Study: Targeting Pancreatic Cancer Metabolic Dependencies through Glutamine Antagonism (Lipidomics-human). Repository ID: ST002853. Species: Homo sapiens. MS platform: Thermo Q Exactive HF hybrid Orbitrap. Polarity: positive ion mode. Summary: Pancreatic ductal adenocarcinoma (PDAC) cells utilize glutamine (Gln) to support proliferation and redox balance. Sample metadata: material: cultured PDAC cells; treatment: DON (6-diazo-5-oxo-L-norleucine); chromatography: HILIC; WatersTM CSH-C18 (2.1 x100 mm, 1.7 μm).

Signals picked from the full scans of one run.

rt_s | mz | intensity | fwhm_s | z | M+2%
1491 | 354.8947 | 5.8e5 | 18 | - | -
1491 | 420.8663 | 5.7e5 | 15 | 1 | -
1491 | 508.8457 | 4.2e5 | 16 | 1 | -
1491 | 592.8019 | 3.9e5 | 15 | - | -
1491 | 658.7733 | 3.3e5 | 16 | 1 | -
1491 | 548.8643 | 3.2e5 | 16 | - | -
1491 | 530.8276 | 2.9e5 | 16 | - | -
1491 | 632.8460 | 2.7e5 | 14 | - | -
1491 | 592.8275 | 2.5e5 | 18 | - | -
1493 | 314.9023 | 1.8e6 | 18 | 1 | 1
1493 | 402.8818 | 1.5e6 | 16 | 1 | -
1493 | 128.9796 | 1.4e6 | 8 | 1 | -
1493 | 424.8635 | 1.2e6 | 16 | 1 | 4
1493 | 202.9215 | 1.1e6 | 39 | - | -
1493 | 252.9282 | 6.2e5 | 19 | - | -
1493 | 570.8461 | 3.9e5 | 15 | - | -
1493 | 380.8995 | 3.4e5 | 19 | - | -
1493 | 374.8569 | 3.0e5 | 24 | - | -
1493 | 212.9357 | 2.9e5 | 18 | - | -
1494 | 130.9578 | 9.6e5 | 24 | - | -
1494 | 268.8931 | 5.5e5 | 30 | - | -
1497 | 128.9271 | 1.3e6 | 8 | - | -
1498 | 212.0327 | 5.3e5 | 39 | 1 | -
1499 | 128.9803 | 1.0e6 | 12 | - | -
1502 | 128.9275 | 1.1e6 | 7 | - | -
1504 | 128.9805 | 6.8e5 | 7 | - | -
1505 | 128.9269 | 6.2e5 | 10 | - | -
1505 | 162.9291 | 5.8e5 | 50 | - | -
1507 | 234.0770 | 6.7e5 | 50 | - | -
1508 | 136.9499 | 3.0e5 | 50 | - | -
1509 | 96.9579 | 3.4e5 | 346 | - | -
1530 | 144.9276 | 1.3e6 | 19 | - | -
1546 | 160.9015 | 2.3e6 | 38 | 1 | 14
1547 | 78.9564 | 3.2e5 | 41 | - | -
1551 | 176.8754 | 6.2e6 | 21 | 1 | 22
1551 | 94.9302 | 4.0e6 | 24 | - | -
1551 | 96.9283 | 6.4e5 | 24 | - | -
1551 | 194.8771 | 3.6e5 | 31 | - | -
1554 | 250.0510 | 1.2e6 | 55 | 1 | -
1554 | 243.9807 | 4.1e5 | 31 | 1 | -
1554 | 314.7871 | 2.6e5 | 19 | - | -
